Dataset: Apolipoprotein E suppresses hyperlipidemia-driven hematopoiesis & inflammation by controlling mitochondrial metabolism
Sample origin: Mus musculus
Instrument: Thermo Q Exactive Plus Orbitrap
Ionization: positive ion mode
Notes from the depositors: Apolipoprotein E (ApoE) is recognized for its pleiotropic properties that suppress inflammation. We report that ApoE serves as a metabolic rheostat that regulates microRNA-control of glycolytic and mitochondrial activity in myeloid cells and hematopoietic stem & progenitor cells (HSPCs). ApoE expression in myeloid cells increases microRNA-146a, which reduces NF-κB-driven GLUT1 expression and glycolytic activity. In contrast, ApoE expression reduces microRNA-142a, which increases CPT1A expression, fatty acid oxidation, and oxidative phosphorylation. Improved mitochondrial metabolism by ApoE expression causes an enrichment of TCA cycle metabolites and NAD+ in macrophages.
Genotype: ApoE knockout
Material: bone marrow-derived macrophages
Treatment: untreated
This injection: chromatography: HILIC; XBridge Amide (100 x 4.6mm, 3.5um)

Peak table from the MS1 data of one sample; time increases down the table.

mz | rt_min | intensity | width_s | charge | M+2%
122.0811 | 11.93 | 1.1e6 | 45 | - | -
156.9484 | 11.93 | 7.9e5 | 22 | - | -
153.0634 | 11.93 | 2.3e5 | 61 | - | -
296.0975 | 11.93 | 1.2e5 | 14 | - | -
398.0724 | 11.93 | 1.1e5 | 14 | - | -
147.1685 | 11.93 | 7.6e4 | 45 | - | -
211.2730 | 11.93 | 7.5e4 | 51 | - | -
433.1120 | 11.93 | 5.3e4 | 9 | - | -
98.0713 | 11.93 | 4.7e4 | 41 | - | -
388.1832 | 11.93 | 4.3e4 | 9 | - | -
236.0015 | 11.93 | 4.3e4 | 19 | - | -
245.1149 | 11.93 | 3.4e4 | 36 | - | -
290.1053 | 11.93 | 3.3e4 | 9 | - | -
83.0637 | 11.93 | 2.8e4 | 9 | - | -
235.0925 | 11.96 | 2.0e5 | 10 | - | -
173.0783 | 11.96 | 1.1e5 | 73 | - | -
349.1829 | 11.96 | 9.0e4 | 70 | - | -
318.0794 | 11.96 | 6.3e4 | 7 | - | -
257.9835 | 11.96 | 5.6e4 | 22 | - | -
195.0251 | 11.96 | 4.7e4 | 21 | - | -
345.9875 | 11.96 | 4.4e4 | 28 | - | -
169.0972 | 11.96 | 3.2e4 | 15 | - | -
191.0662 | 11.99 | 7.1e5 | 12 | - | -
144.9275 | 11.99 | 4.9e5 | 61 | - | -
235.0302 | 11.99 | 1.4e5 | 12 | - | -
431.0726 | 11.99 | 1.2e5 | 10 | - | -
213.0483 | 11.99 | 7.9e4 | 10 | - | -
129.1386 | 11.99 | 6.3e4 | 55 | - | -
298.9600 | 11.99 | 6.1e4 | 22 | - | -
439.1415 | 11.99 | 5.0e4 | 7 | - | -
279.0564 | 11.99 | 4.5e4 | 7 | - | -
449.2871 | 11.99 | 4.0e4 | 50 | - | -
146.9255 | 11.99 | 3.9e4 | 22 | - | -
288.0304 | 11.99 | 3.0e4 | 21 | - | -
318.1294 | 12.01 | 1.0e5 | 12 | - | -
434.1864 | 12.01 | 6.6e4 | 10 | - | -
84.0572 | 12.01 | 6.4e4 | 17 | - | -
257.0120 | 12.01 | 5.6e4 | 15 | - | -
267.0063 | 12.01 | 4.8e4 | 24 | - | -
218.9174 | 12.01 | 4.3e4 | 36 | - | -
149.0710 | 12.01 | 3.5e4 | 24 | - | -
164.1282 | 12.01 | 3.5e4 | 14 | - | -
360.9581 | 12.04 | 5.3e4 | 56 | - | -
272.9571 | 12.04 | 3.3e4 | 15 | - | -
139.0179 | 12.04 | 3.3e4 | 40 | - | -
146.1652 | 12.07 | 9.8e5 | 45 | - | -
83.0578 | 12.07 | 6.8e4 | 19 | - | -
464.0708 | 12.07 | 6.6e4 | 10 | - | -
192.2311 | 12.07 | 5.0e4 | 48 | - | -
203.9776 | 12.07 | 3.3e4 | 12 | - | -
420.1068 | 12.10 | 2.4e5 | 10 | - | -
442.0886 | 12.10 | 8.3e4 | 10 | - | -
276.1189 | 12.13 | 8.1e4 | 9 | - | -
766.0367 | 12.13 | 5.0e4 | 9 | - | -
263.0317 | 12.13 | 3.8e4 | 26 | - | -
154.2154 | 12.13 | 3.3e4 | 21 | - | -
686.0967 | 12.16 | 8.8e5 | 12 | 1 | 5
708.0788 | 12.16 | 4.1e5 | 10 | 1 | -
702.0706 | 12.16 | 7.9e4 | 10 | - | -
790.0810 | 12.16 | 5.5e4 | 7 | - | -
73.7887 | 12.16 | 4.8e4 | 7 | - | -
316.0820 | 12.16 | 4.7e4 | 10 | - | -
437.2353 | 12.16 | 4.2e4 | 50 | - | -
384.9809 | 12.16 | 4.2e4 | 10 | - | -
146.1175 | 12.16 | 2.8e4 | 14 | - | -
105.0461 | 12.19 | 9.1e4 | 36 | - | -
724.0527 | 12.19 | 5.5e4 | 9 | - | -
147.0846 | 12.19 | 3.1e4 | 10 | - | -
630.0697 | 12.22 | 9.0e5 | 10 | 1 | -
625.1143 | 12.22 | 8.1e5 | 10 | 1 | -
325.0429 | 12.22 | 4.3e5 | 12 | 1 | -
652.0520 | 12.22 | 4.2e5 | 10 | 1 | -
369.0067 | 12.22 | 2.3e5 | 12 | - | -
204.0865 | 12.22 | 2.2e5 | 10 | - | -
674.0330 | 12.22 | 2.1e5 | 10 | - | -
347.0248 | 12.22 | 1.7e5 | 14 | - | -
342.0695 | 12.22 | 1.5e5 | 12 | - | -
158.1652 | 12.22 | 9.3e4 | 51 | - | -
84.0574 | 12.22 | 7.4e4 | 33 | - | -
668.0259 | 12.22 | 7.3e4 | 12 | - | -
646.0439 | 12.22 | 7.2e4 | 9 | - | -
422.0359 | 12.22 | 6.9e4 | 7 | - | -
690.0068 | 12.22 | 6.1e4 | 9 | - | -
138.0550 | 12.22 | 4.9e4 | 7 | - | -
273.1673 | 12.22 | 4.8e4 | 55 | - | -
282.1184 | 12.22 | 4.2e4 | 10 | - | -
390.9891 | 12.22 | 3.1e4 | 10 | - | -
123.0509 | 12.22 | 2.8e4 | 7 | - | -
141.1023 | 12.22 | 2.5e4 | 17 | - | -
96.9218 | 12.24 | 3.1e5 | 56 | - | -
346.0199 | 12.24 | 1.2e5 | 10 | - | -
186.0762 | 12.24 | 5.4e4 | 14 | - | -
368.0021 | 12.24 | 5.0e4 | 7 | - | -
135.0665 | 12.24 | 4.1e4 | 14 | - | -
146.0257 | 12.24 | 3.8e4 | 26 | - | -
367.1345 | 12.24 | 3.7e4 | 9 | - | -
393.2858 | 12.24 | 3.5e4 | 33 | - | -
138.9065 | 12.24 | 3.4e4 | 12 | - | -
124.0242 | 12.24 | 3.4e4 | 17 | - | -
185.0590 | 12.24 | 3.3e4 | 36 | - | -
242.0530 | 12.24 | 3.1e4 | 21 | - | -
123.0916 | 12.27 | 1.2e5 | 41 | - | -
271.1036 | 12.27 | 9.2e4 | 12 | - | -
105.9536 | 12.27 | 4.6e4 | 24 | - | -
137.1074 | 12.30 | 3.4e5 | 21 | - | -
75.0998 | 12.30 | 1.5e5 | 31 | - | -
231.0974 | 12.30 | 5.3e4 | 14 | - | -
186.9123 | 12.30 | 3.1e4 | 21 | - | -
146.9255 | 12.30 | 3.1e4 | 16 | - | -
72.0809 | 12.33 | 6.9e5 | 29 | 1 | -
483.1212 | 12.33 | 2.0e5 | 10 | - | -
505.1034 | 12.33 | 7.6e4 | 9 | - | -
179.0352 | 12.33 | 6.8e4 | 10 | - | -
162.0088 | 12.33 | 6.2e4 | 24 | - | -
398.1288 | 12.33 | 5.5e4 | 9 | - | -
438.1714 | 12.33 | 5.5e4 | 10 | - | -
302.0635 | 12.33 | 4.6e4 | 7 | - | -
158.1176 | 12.33 | 3.5e4 | 19 | - | -
411.0101 | 12.33 | 3.5e4 | 14 | - | -
64.0190 | 12.33 | 3.4e4 | 14 | - | -
248.0053 | 12.33 | 3.2e4 | 29 | - | -
302.9737 | 12.33 | 2.9e4 | 10 | - | -
78.9557 | 12.36 | 1.7e5 | 63 | - | -
262.1034 | 12.36 | 6.5e4 | 16 | - | -
214.9070 | 12.36 | 3.1e4 | 10 | - | -
278.9553 | 12.39 | 6.6e4 | 51 | - | -
408.1066 | 12.39 | 4.0e4 | 9 | - | -
349.0540 | 12.39 | 3.7e4 | 10 | - | -
405.2610 | 12.39 | 3.4e4 | 14 | - | -
208.0750 | 12.39 | 3.3e4 | 35 | - | -
204.9405 | 12.39 | 3.1e4 | 12 | - | -
98.0601 | 12.39 | 3.0e4 | 21 | - | -
284.8890 | 12.39 | 2.7e4 | 7 | - | -
160.9014 | 12.42 | 5.7e4 | 46 | - | -
136.1121 | 12.42 | 4.7e4 | 21 | - | -
221.0768 | 12.45 | 2.8e5 | 10 | - | -
489.1145 | 12.45 | 2.1e5 | 9 | - | -
681.0985 | 12.45 | 1.5e5 | 9 | - | -
61.0480 | 12.45 | 2.9e4 | 21 | - | -
637.1355 | 12.48 | 7.6e5 | 10 | 1 | -
659.1176 | 12.48 | 3.0e5 | 10 | - | -
335.0735 | 12.48 | 1.6e5 | 12 | - | -
653.1091 | 12.48 | 8.0e4 | 9 | - | -
346.0401 | 12.48 | 7.0e4 | 12 | - | -
357.0553 | 12.48 | 6.3e4 | 7 | - | -
243.0587 | 12.48 | 4.6e4 | 7 | - | -
336.1399 | 12.50 | 5.1e5 | 12 | - | -
324.0588 | 12.50 | 3.9e5 | 10 | - | -
358.1218 | 12.50 | 1.6e5 | 12 | - | -
222.8791 | 12.50 | 1.0e5 | 12 | - | -
757.0841 | 12.50 | 9.4e4 | 7 | - | -
262.8974 | 12.50 | 8.6e4 | 17 | - | -
204.9130 | 12.50 | 6.2e4 | 14 | - | -
112.0506 | 12.50 | 5.8e4 | 22 | - | -
182.8930 | 12.50 | 4.7e4 | 9 | - | -
180.8945 | 12.53 | 6.9e5 | 14 | - | -
246.9236 | 12.53 | 2.6e5 | 14 | - | -
324.1582 | 12.53 | 2.5e5 | 15 | - | -
375.0981 | 12.53 | 2.3e5 | 7 | - | -
205.9471 | 12.53 | 2.3e5 | 14 | - | -
257.0421 | 12.53 | 1.8e5 | 15 | - | -
239.0316 | 12.53 | 1.4e5 | 14 | - | -
735.1029 | 12.53 | 1.3e5 | 9 | - | -
297.0345 | 12.53 | 1.2e5 | 12 | - | -
157.0801 | 12.53 | 1.1e5 | 7 | - | -
306.8518 | 12.53 | 8.0e4 | 10 | - | -
166.9163 | 12.53 | 7.0e4 | 12 | - | -
238.8532 | 12.53 | 6.1e4 | 17 | - | -
322.8254 | 12.53 | 5.6e4 | 10 | - | -
328.9263 | 12.53 | 5.2e4 | 12 | - | -
316.8174 | 12.53 | 4.8e4 | 7 | - | -
318.3002 | 12.53 | 3.6e4 | 7 | - | -
247.1666 | 12.56 | 9.0e5 | 209 | 1 | -
88.0757 | 12.56 | 7.1e5 | 68 | - | -
194.1176 | 12.56 | 5.2e5 | 19 | - | -
351.1579 | 12.56 | 3.8e5 | 15 | - | -
422.1952 | 12.56 | 3.7e5 | 14 | - | -
284.8698 | 12.56 | 3.1e5 | 12 | - | -
300.8437 | 12.56 | 2.0e5 | 10 | - | -
278.1056 | 12.56 | 2.0e5 | 12 | - | -
398.8109 | 12.56 | 1.7e5 | 9 | - | -
240.9060 | 12.56 | 1.4e5 | 9 | - | -
144.9344 | 12.56 | 1.3e5 | 12 | - | -
162.1125 | 12.56 | 1.2e5 | 14 | - | -
295.1319 | 12.56 | 1.2e5 | 19 | - | -
196.8685 | 12.56 | 1.1e5 | 15 | - | -
404.8184 | 12.56 | 1.0e5 | 7 | - | -
338.1741 | 12.56 | 8.8e4 | 14 | - | -
281.9329 | 12.56 | 8.4e4 | 10 | - | -
259.9516 | 12.56 | 8.1e4 | 12 | - | -
200.0737 | 12.56 | 7.2e4 | 14 | - | -
420.7929 | 12.56 | 5.8e4 | 9 | - | -
146.1175 | 12.56 | 5.6e4 | 21 | - | -
279.9147 | 12.56 | 5.5e4 | 7 | - | -
325.8962 | 12.56 | 4.9e4 | 7 | - | -
239.1490 | 12.56 | 4.5e4 | 36 | - | -
141.0658 | 12.56 | 4.1e4 | 67 | - | -
290.1053 | 12.56 | 3.7e4 | 28 | - | -
230.1498 | 12.56 | 3.7e4 | 9 | - | -
221.9209 | 12.56 | 3.3e4 | 9 | - | -
130.0500 | 12.59 | 7.5e5 | 9 | - | -
278.8618 | 12.59 | 7.0e5 | 9 | - | -
137.9832 | 12.59 | 6.9e5 | 9 | - | -
252.9771 | 12.59 | 5.4e5 | 9 | - | -
175.1078 | 12.59 | 4.6e5 | 12 | - | -
133.0278 | 12.59 | 3.6e5 | 7 | - | -
190.1074 | 12.59 | 3.5e5 | 9 | - | -
170.0812 | 12.59 | 3.5e5 | 17 | - | -
382.8369 | 12.59 | 2.9e5 | 9 | - | -
337.1426 | 12.59 | 2.9e5 | 15 | 1 | -
224.9917 | 12.59 | 2.9e5 | 12 | - | -
199.9390 | 12.59 | 2.8e5 | 12 | - | -
252.1079 | 12.59 | 2.1e5 | 9 | - | -
248.0218 | 12.59 | 1.9e5 | 7 | - | -
310.1132 | 12.59 | 1.9e5 | 9 | - | -
252.1443 | 12.59 | 1.9e5 | 12 | - | -
273.9065 | 12.59 | 1.9e5 | 9 | - | -
120.0656 | 12.59 | 1.5e5 | 12 | - | -
174.8865 | 12.59 | 1.5e5 | 10 | - | -
280.1390 | 12.59 | 1.4e5 | 7 | - | -
294.1547 | 12.59 | 1.4e5 | 9 | - | -
235.9505 | 12.59 | 1.4e5 | 7 | - | -
262.2013 | 12.59 | 1.4e5 | 15 | - | -
264.8839 | 12.59 | 1.3e5 | 9 | - | -
260.0013 | 12.59 | 1.3e5 | 10 | - | -
243.1338 | 12.59 | 1.1e5 | 12 | - | -
303.9143 | 12.59 | 1.1e5 | 9 | - | -
294.8356 | 12.59 | 1.1e5 | 9 | - | -
179.0098 | 12.59 | 9.8e4 | 9 | - | -
153.9571 | 12.59 | 9.8e4 | 7 | - | -
274.9594 | 12.59 | 9.0e4 | 12 | - | -
280.8583 | 12.59 | 8.8e4 | 9 | - | -
160.9109 | 12.59 | 8.7e4 | 7 | - | -
364.1420 | 12.59 | 8.6e4 | 12 | - | -
259.9284 | 12.59 | 8.4e4 | 7 | - | -
208.1182 | 12.59 | 7.1e4 | 9 | - | -
139.0503 | 12.59 | 6.8e4 | 12 | - | -
218.9746 | 12.59 | 6.4e4 | 9 | - | -
314.1706 | 12.59 | 6.2e4 | 9 | - | -
244.0237 | 12.59 | 5.7e4 | 9 | - | -
388.2538 | 12.59 | 5.3e4 | 14 | - | -
324.1472 | 12.59 | 5.3e4 | 7 | - | -
136.0969 | 12.59 | 4.9e4 | 9 | - | -
260.1606 | 12.59 | 4.8e4 | 10 | - | -
117.0740 | 12.59 | 4.0e4 | 26 | - | -
102.1278 | 12.59 | 3.9e4 | 69 | - | -
164.1281 | 12.59 | 3.2e4 | 17 | - | -
170.0577 | 12.62 | 1.0e6 | 10 | - | -
258.1102 | 12.62 | 5.8e5 | 9 | - | -
290.0204 | 12.62 | 1.4e5 | 5 | - | -
266.1056 | 12.62 | 1.0e5 | 15 | - | -
506.2780 | 12.62 | 9.9e4 | 14 | - | -
193.1183 | 12.62 | 7.9e4 | 17 | - | -
176.0919 | 12.62 | 5.4e4 | 14 | - | -
196.0732 | 12.62 | 5.2e4 | 17 | - | -
148.0869 | 12.62 | 3.5e4 | 165 | - | -
189.1232 | 12.62 | 3.3e4 | 12 | - | -
187.1076 | 12.62 | 3.3e4 | 40 | - | -
142.0864 | 12.62 | 3.2e4 | 66 | - | -
395.1953 | 12.65 | 4.1e5 | 14 | - | -
369.9481 | 12.65 | 2.8e5 | 9 | - | -
301.1869 | 12.65 | 2.6e5 | 12 | - | -
331.9923 | 12.65 | 2.3e5 | 9 | - | -
473.9234 | 12.65 | 2.2e5 | 7 | - | -
170.0924 | 12.65 | 1.9e5 | 12 | - | -
192.0397 | 12.65 | 1.2e5 | 14 | - | -
190.1437 | 12.65 | 1.1e5 | 14 | - | -
270.0962 | 12.65 | 9.5e4 | 9 | - | -
370.2083 | 12.65 | 8.0e4 | 9 | - | -
302.0633 | 12.65 | 7.8e4 | 15 | - | -
428.1760 | 12.65 | 6.2e4 | 10 | - | -
435.1793 | 12.65 | 5.7e4 | 21 | - | -
299.1100 | 12.65 | 5.4e4 | 10 | - | -
129.0659 | 12.65 | 4.7e4 | 38 | - | -
439.1554 | 12.65 | 4.6e4 | 10 | - | -
99.0553 | 12.65 | 4.6e4 | 180 | - | -
188.0548 | 12.65 | 4.3e4 | 15 | - | -
127.0727 | 12.65 | 4.2e4 | 29 | - | -
212.1281 | 12.65 | 3.9e4 | 17 | - | -
108.0808 | 12.65 | 3.7e4 | 156 | - | -
359.1242 | 12.68 | 4.3e5 | 10 | - | -
212.0346 | 12.68 | 3.1e5 | 10 | - | -
375.9556 | 12.68 | 2.1e5 | 10 | - | -
375.0980 | 12.68 | 2.0e5 | 9 | - | -
281.0897 | 12.68 | 1.9e5 | 10 | - | -
386.1239 | 12.68 | 1.8e5 | 10 | - | -
231.9884 | 12.68 | 1.8e5 | 10 | - | -
565.0098 | 12.68 | 1.5e5 | 7 | - | -
212.0294 | 12.68 | 1.5e5 | 8 | - | -
430.1613 | 12.68 | 1.2e5 | 10 | - | -
248.0877 | 12.68 | 1.1e5 | 14 | - | -
304.0611 | 12.68 | 1.0e5 | 15 | - | -
391.9301 | 12.68 | 9.8e4 | 7 | - | -
316.0816 | 12.68 | 8.5e4 | 19 | - | -
334.1371 | 12.68 | 8.3e4 | 7 | - | -
212.0269 | 12.68 | 8.0e4 | 9 | - | -
397.9377 | 12.68 | 7.9e4 | 9 | - | -
235.0219 | 12.68 | 7.7e4 | 9 | - | -
212.0626 | 12.68 | 4.9e4 | 7 | - | -
296.1160 | 12.68 | 4.5e4 | 10 | - | -
445.0606 | 12.70 | 8.1e5 | 10 | 1 | -
213.0403 | 12.70 | 4.9e5 | 10 | - | -
447.0673 | 12.70 | 4.3e5 | 10 | - | -
136.0482 | 12.70 | 3.7e5 | 12 | - | -
275.0517 | 12.70 | 1.8e5 | 10 | - | -
191.0664 | 12.70 | 1.3e5 | 12 | - | -
461.0353 | 12.70 | 9.0e4 | 8 | - | -
656.0960 | 12.70 | 8.7e4 | 7 | - | -
271.9808 | 12.70 | 8.7e4 | 10 | - | -
195.0167 | 12.70 | 8.7e4 | 10 | - | -
634.1133 | 12.70 | 8.5e4 | 7 | - | -
194.0324 | 12.70 | 7.7e4 | 10 | - | -
84.0571 | 12.70 | 7.1e4 | 10 | - | -
291.0165 | 12.70 | 6.7e4 | 8 | - | -
154.0586 | 12.70 | 5.0e4 | 7 | - | -
332.0429 | 12.70 | 4.6e4 | 7 | - | -
275.0392 | 12.70 | 4.0e4 | 7 | - | -
300.2167 | 12.70 | 3.9e4 | 17 | - | -
89.0791 | 12.70 | 3.7e4 | 36 | - | -
256.0070 | 12.73 | 9.2e5 | 10 | 1 | -
253.9703 | 12.73 | 5.5e5 | 10 | - | -
467.0426 | 12.73 | 2.2e5 | 8 | - | -
277.9888 | 12.73 | 1.5e5 | 10 | - | -
221.0033 | 12.73 | 1.4e5 | 10 | - | -
338.0096 | 12.73 | 1.2e5 | 12 | - | -
313.9654 | 12.73 | 1.2e5 | 12 | - | -
251.9972 | 12.73 | 1.1e5 | 10 | - | -
469.0491 | 12.73 | 9.2e4 | 12 | - | -
489.0248 | 12.73 | 7.5e4 | 7 | - | -
259.9785 | 12.73 | 7.4e4 | 9 | - | -
212.0597 | 12.73 | 7.0e4 | 10 | - | -
187.1553 | 12.73 | 5.3e4 | 7 | - | -
315.9623 | 12.73 | 4.8e4 | 9 | - | -
339.9890 | 12.73 | 3.7e4 | 9 | - | -
367.0775 | 12.76 | 8.9e4 | 9 | - | -
257.1972 | 12.76 | 7.8e4 | 9 | - | -
293.9628 | 12.76 | 6.7e4 | 12 | - | -
335.9472 | 12.76 | 6.4e4 | 9 | - | -
329.9394 | 12.76 | 5.7e4 | 9 | - | -
353.9839 | 12.76 | 5.4e4 | 7 | - | -
169.0972 | 12.76 | 4.0e4 | 156 | - | -
351.9213 | 12.76 | 3.2e4 | 7 | - | -
204.0867 | 12.76 | 3.0e4 | 24 | - | -
134.9665 | 12.79 | 5.2e4 | 26 | - | -
584.0882 | 12.82 | 7.2e5 | 12 | 1 | -
589.0438 | 12.82 | 3.0e5 | 12 | 1 | -
219.0505 | 12.82 | 1.6e5 | 16 | - | -
422.0357 | 12.82 | 1.2e5 | 12 | - | -
405.0090 | 12.82 | 1.2e5 | 14 | - | -
611.0247 | 12.82 | 1.2e5 | 14 | - | -
366.9752 | 12.82 | 6.2e4 | 28 | - | -
605.0177 | 12.82 | 4.9e4 | 10 | - | -
188.9995 | 12.82 | 4.6e4 | 31 | - | -
633.0076 | 12.82 | 4.6e4 | 10 | - | -
156.9484 | 12.82 | 3.7e4 | 19 | - | -
279.6860 | 12.82 | 3.6e4 | 24 | - | -
178.0240 | 12.85 | 1.1e6 | 17 | - | -
200.0059 | 12.85 | 4.0e5 | 17 | - | -
193.9980 | 12.85 | 1.8e5 | 19 | - | -
215.9798 | 12.85 | 1.2e5 | 16 | - | -
151.0843 | 12.85 | 4.1e4 | 15 | - | -
186.9866 | 12.85 | 3.6e4 | 14 | - | -
210.9566 | 12.85 | 3.3e4 | 19 | - | -
174.1319 | 12.85 | 3.1e4 | 19 | - | -
493.3130 | 12.85 | 2.8e4 | 30 | - | -
291.0820 | 12.87 | 1.6e5 | 10 | - | -
83.0579 | 12.87 | 6.4e4 | 29 | - | -
187.0032 | 12.87 | 3.5e4 | 17 | - | -
164.9301 | 12.90 | 1.0e5 | 33 | - | -
346.0406 | 12.90 | 1.0e5 | 16 | - | -
331.0447 | 12.90 | 9.4e4 | 12 | - | -
221.9879 | 12.90 | 8.5e4 | 17 | - | -
313.0638 | 12.90 | 8.2e4 | 9 | - | -
270.9778 | 12.90 | 3.2e4 | 14 | - | -
138.9065 | 12.90 | 3.0e4 | 10 | - | -
128.9535 | 12.93 | 8.6e5 | 24 | - | -
324.0588 | 12.93 | 3.2e5 | 14 | - | -
226.9878 | 12.93 | 1.4e5 | 26 | - | -
183.9745 | 12.93 | 7.1e4 | 38 | - | -
206.9876 | 12.93 | 5.8e4 | 14 | - | -
147.9981 | 12.93 | 5.5e4 | 43 | - | -
288.9920 | 12.93 | 4.6e4 | 28 | - | -
360.9581 | 12.93 | 4.5e4 | 28 | - | -
180.9874 | 12.93 | 4.3e4 | 95 | - | -
237.9618 | 12.93 | 3.7e4 | 16 | - | -
323.0023 | 12.93 | 3.5e4 | 26 | - | -
208.0250 | 12.93 | 3.5e4 | 23 | - | -
164.9480 | 12.93 | 3.4e4 | 17 | - | -
368.0220 | 12.93 | 3.3e4 | 9 | - | -
433.0046 | 12.93 | 3.2e4 | 12 | - | -
285.9757 | 12.93 | 3.0e4 | 16 | - | -
248.0051 | 12.93 | 2.7e4 | 16 | - | -
222.0050 | 12.96 | 8.2e5 | 134 | 1 | -
144.9275 | 12.96 | 3.8e5 | 26 | - | -
344.9843 | 12.96 | 1.6e5 | 31 | - | -
278.9555 | 12.96 | 1.0e5 | 127 | - | -
304.0080 | 12.96 | 6.5e4 | 33 | - | -
105.0460 | 12.96 | 6.4e4 | 42 | - | -
180.9039 | 12.96 | 6.2e4 | 28 | - | -
242.9618 | 12.96 | 6.1e4 | 28 | - | -
